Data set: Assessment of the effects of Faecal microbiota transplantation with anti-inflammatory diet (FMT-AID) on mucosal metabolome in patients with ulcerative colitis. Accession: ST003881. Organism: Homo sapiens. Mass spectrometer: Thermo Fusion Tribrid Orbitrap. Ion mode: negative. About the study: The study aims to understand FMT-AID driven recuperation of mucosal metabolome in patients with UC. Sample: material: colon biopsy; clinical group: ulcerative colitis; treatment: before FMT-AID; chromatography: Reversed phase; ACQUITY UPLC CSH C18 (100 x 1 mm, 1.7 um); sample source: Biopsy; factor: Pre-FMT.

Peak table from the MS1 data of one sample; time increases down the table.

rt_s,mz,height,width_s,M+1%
290,488.273,4.5e4,10,-
290,403.184,3.1e4,14,-
290,302.172,2.7e4,10,-
290,176.875,2.1e4,36,-
290,235.109,1.8e4,9,-
290,569.222,1.6e4,7,-
291,225.088,1.5e5,9,-
291,376.130,8.0e4,9,-
291,313.134,5.8e4,9,-
291,471.221,3.5e4,7,-
291,321.049,2.6e4,61,-
291,372.117,2.5e4,9,-
291,221.093,2.2e4,9,-
291,272.162,2.0e4,21,-
291,542.331,1.9e4,21,-
291,304.151,1.7e4,10,-
293,531.315,1.3e5,9,26
293,267.074,8.0e4,9,-
293,460.205,6.1e4,10,-
293,380.147,4.5e4,12,-
293,663.130,3.3e4,12,-
293,814.408,3.0e4,7,-
293,729.385,1.9e4,7,-
293,187.061,1.8e4,14,-
293,91.005,1.7e4,24,-
295,259.130,1.9e5,12,11
295,374.157,1.1e5,9,-
295,117.055,1.1e5,16,-
295,651.300,1.0e5,7,26
295,245.097,3.2e4,16,-
295,281.112,2.3e4,12,-
295,673.282,1.9e4,7,-
295,466.195,1.7e4,7,-
297,245.114,1.5e5,9,-
297,343.162,1.0e5,5,-
297,227.104,7.3e4,9,-
297,300.182,4.3e4,9,-
297,429.110,1.9e4,7,-
298,156.066,3.6e4,106,-
298,513.341,3.5e4,9,-
298,267.096,2.9e4,9,-
298,302.136,2.1e4,14,-
298,454.231,1.9e4,7,-
298,357.251,1.9e4,9,-
300,530.274,1.8e5,9,25
300,345.178,9.2e4,10,15
300,153.019,8.3e4,9,-
300,374.110,2.3e4,19,-
300,219.077,2.2e4,16,-
300,633.119,2.2e4,21,-
300,598.262,2.0e4,7,-
300,360.178,1.9e4,9,-
300,430.195,1.7e4,10,-
302,277.119,1.6e5,14,12
302,473.237,4.3e4,16,-
302,412.221,3.0e4,9,-
302,449.179,2.5e4,7,-
302,345.107,2.1e4,12,-
302,464.251,2.0e4,7,-
302,481.241,1.9e4,7,-
304,281.099,2.5e5,7,-
304,286.091,2.5e5,7,-
304,318.029,1.7e5,7,-
304,254.080,1.0e5,7,-
304,708.322,9.4e4,9,-
304,469.242,5.5e4,7,-
304,564.207,4.3e4,7,-
304,88.040,3.8e4,7,-
304,301.152,3.7e4,14,-
304,528.280,1.8e4,7,-
305,387.225,5.9e4,9,-
305,688.864,5.6e4,5,-
305,773.382,4.4e4,7,-
305,556.384,4.0e4,9,-
305,544.274,3.3e4,12,-
305,241.883,3.1e4,153,-
305,234.063,3.1e4,9,-
305,274.141,3.1e4,17,-
305,385.173,3.0e4,10,-
307,392.147,5.6e4,12,-
307,244.130,2.2e4,16,-
307,765.344,2.2e4,7,-
307,428.169,1.7e4,7,-
309,274.034,2.2e5,7,-
309,160.040,2.0e5,9,-
309,334.141,1.5e5,12,16
309,335.136,8.7e4,9,-
309,178.051,6.0e4,9,-
309,162.056,4.1e4,5,-
309,314.173,2.6e4,7,-
309,430.130,2.2e4,9,-
309,385.282,2.2e4,9,-
309,430.231,2.0e4,10,-
309,285.037,2.0e4,7,-
311,432.210,2.1e5,10,17
311,344.040,1.3e5,64,-
311,184.061,1.0e5,7,-
311,489.184,9.7e4,5,-
311,657.322,4.7e4,9,-
311,257.819,3.7e4,45,-
